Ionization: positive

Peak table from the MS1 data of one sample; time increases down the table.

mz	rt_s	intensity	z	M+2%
185.987	724	1.1e1	-	-
284.919	724	6.1e0	-	-
379.313	724	3.5e1	-	-
101.069	724	9.8e0	-	-
113.015	725	1.6e1	-	-
459.329	725	1.2e1	-	-
366.323	725	3.9e1	-	-
393.326	725	1.5e1	-	-
110.519	725	6.1e0	-	-
380.338	726	4.5e1	-	-
130.972	726	1.3e1	-	-
195.999	726	9.5e0	-	-
125.962	726	8.8e0	-	-
258.905	726	8.1e0	-	-
112.957	726	8.1e0	-	-
178.999	726	8.1e0	-	-
423.345	726	2.2e1	-	-
349.302	726	1.9e1	-	-
110.969	726	1.0e1	-	-
101.013	726	9.1e0	-	-
292.264	726	6.1e0	-	-
114.079	726	6.1e0	-	-
124.962	726	5.1e0	-	-
394.352	727	1.6e1	-	-
145.959	727	1.6e1	-	-
433.242	727	1.5e1	-	-
305.275	727	9.1e0	-	-
529.424	727	9.1e0	-	-
114.012	727	7.1e0	-	-
371.285	727	1.4e1	-	-
277.181	728	2.1e1	-	-
102.093	728	1.1e1	-	-
165.986	728	1.0e1	-	-
155.005	728	2.1e1	-	-
201.012	728	1.1e1	-	-
396.339	729	3.1e1	-	-
126.966	729	7.1e0	-	-
184.991	729	3.4e1	-	-
410.351	729	3.1e1	-	-
115.966	729	2.5e1	-	-
498.394	729	1.6e1	-	-
242.888	729	9.3e0	-	-
306.899	729	5.1e0	-	-
165.991	730	1.9e1	-	-
497.352	730	4.1e1	-	-
100.011	730	1.8e1	-	-
201.006	730	1.1e1	-	-
493.308	730	5.1e0	-	-
128.955	731	2.4e1	-	-
101.965	731	5.6e0	-	-
138.984	731	1.3e1	-	-
159.974	732	1.0e1	-	-
579.309	732	9.1e0	-	-
188.976	732	6.1e0	-	-
523.367	732	1.7e1	-	-
140.999	733	2.5e1	-	-
101.075	733	1.4e1	-	-
394.349	733	1.2e1	-	-
112.962	733	1.3e1	-	-
154.965	733	1.0e1	-	-
262.147	733	7.1e0	-	-
497.342	734	3.5e1	-	-
223.996	734	1.6e1	-	-
185.985	734	9.5e0	-	-
178.992	734	6.1e0	-	-
158.969	735	2.8e1	-	-
394.367	735	8.4e0	-	-
184.990	735	4.2e1	-	-
101.507	735	1.0e1	-	-
102.510	735	1.0e1	-	-
241.887	736	2.3e1	-	-
153.962	736	5.5e0	-	-
102.124	736	5.3e0	-	-
371.282	737	2.2e1	-	-
117.961	737	1.6e1	-	-
114.016	737	1.0e1	-	-
108.021	737	6.1e0	-	-
100.963	737	5.1e0	-	-
130.968	738	1.4e1	-	-
112.522	738	2.1e1	-	-
114.074	738	7.7e0	-	-
350.339	738	7.1e0	-	-
580.316	739	5.1e0	-	-
125.975	739	1.0e1	-	-
138.982	740	1.3e1	-	-
523.371	740	1.1e1	-	-
130.009	740	7.1e0	-	-
140.996	741	2.4e1	-	-
158.965	742	3.5e1	1	-
415.309	742	7.1e0	-	-
178.997	742	8.1e0	-	-
130.966	743	9.1e0	-	-
142.995	743	8.1e0	-	-
261.234	744	6.1e0	-	-
101.010	744	8.9e0	-	-
102.128	745	6.1e0	-	-
101.014	745	6.1e0	-	-
115.967	745	2.8e1	-	-
112.965	746	1.1e1	-	-
140.953	746	7.5e0	-	-
112.518	747	2.5e1	-	-
117.964	747	1.5e1	-	-
137.970	747	1.4e1	-	-
223.995	748	1.5e1	-	-
185.990	748	1.1e1	-	-
101.072	748	1.1e1	-	-
140.999	748	3.1e1	-	-
115.971	749	2.2e1	-	-
184.989	750	4.3e1	-	-
125.969	750	1.0e1	-	-
556.451	750	1.0e1	-	-
113.015	750	2.7e1	-	-
101.510	750	1.0e1	-	-
241.891	751	2.4e1	-	-
144.995	751	8.7e0	-	-
114.017	751	5.6e0	-	-
169.983	751	1.1e1	-	-
114.080	751	1.0e1	-	-
195.997	751	7.1e0	-	-
540.431	751	5.1e0	-	-
158.965	752	3.1e1	-	-
112.517	752	2.8e1	-	-
186.969	752	3.1e1	-	-
301.152	752	1.2e1	-	-
140.954	752	1.1e1	-	-
182.973	753	3.6e1	-	-
140.994	753	3.0e1	-	-
149.027	753	2.9e1	-	-
243.889	753	2.1e1	-	-
101.075	753	1.4e1	-	-
158.006	754	1.2e1	-	-
469.399	754	8.1e0	-	-
101.008	755	8.1e0	-	-
130.007	755	7.1e0	-	-
124.970	756	6.3e0	-	-
101.967	756	5.4e0	-	-
142.987	756	1.7e1	-	-
101.008	757	8.1e0	-	-
108.023	757	7.5e0	-	-
130.964	758	1.3e1	-	-
109.973	758	5.5e0	-	-
101.070	759	1.1e1	-	-
301.143	759	1.0e1	-	-
140.998	759	2.6e1	-	-
156.994	759	1.3e1	-	-
125.971	759	1.1e1	-	-
241.887	760	3.2e1	-	-
145.958	760	2.9e1	-	-
112.094	760	5.1e0	-	-
111.521	760	3.9e1	-	-
142.991	760	1.7e1	-	-
112.965	760	8.5e0	-	-
244.901	760	5.4e0	-	-
143.960	761	4.7e1	-	-
114.015	761	7.1e0	-	-
354.943	761	5.1e0	-	-
138.976	761	1.2e1	-	-
117.967	761	9.1e0	-	-
130.972	762	1.1e1	-	-
100.012	763	2.0e1	-	-
101.073	763	8.1e0	-	-
101.008	763	6.1e0	-	-
101.969	763	5.4e0	-	-
165.991	764	1.3e1	-	-
243.886	764	2.6e1	-	-
156.988	765	9.1e0	-	-
394.340	765	7.1e0	-	-
113.017	765	2.4e1	-	-
154.968	765	1.6e1	-	-
130.009	765	9.1e0	-	-
115.970	766	3.0e1	-	-
109.515	766	5.1e0	-	-
163.988	766	5.1e0	-	-
158.966	767	2.9e1	-	-
144.983	767	1.3e1	-	-
451.375	767	8.1e0	-	-
128.950	767	1.3e1	-	-
101.009	767	9.0e0	-	-
109.023	768	6.1e0	-	-
125.972	768	1.1e1	-	-
335.268	768	8.1e0	-	-
124.962	769	6.4e0	-	-
171.151	769	6.1e0	-	-
149.951	769	7.1e0	-	-
473.343	770	1.4e1	-	-
149.028	770	1.1e1	-	-
429.322	770	2.8e1	-	-
241.888	770	2.7e1	-	-
243.887	770	2.0e1	-	-
385.296	770	1.7e1	-	-
101.074	770	1.0e1	-	-
113.966	771	4.7e1	-	-
111.522	771	3.7e1	-	-
111.980	771	1.1e1	-	-
102.126	771	6.5e0	-	-
137.967	772	9.1e0	-	-
138.985	773	1.2e1	-	-
101.008	773	1.0e1	-	-
468.381	773	9.1e0	-	-
114.019	773	7.7e0	-	-
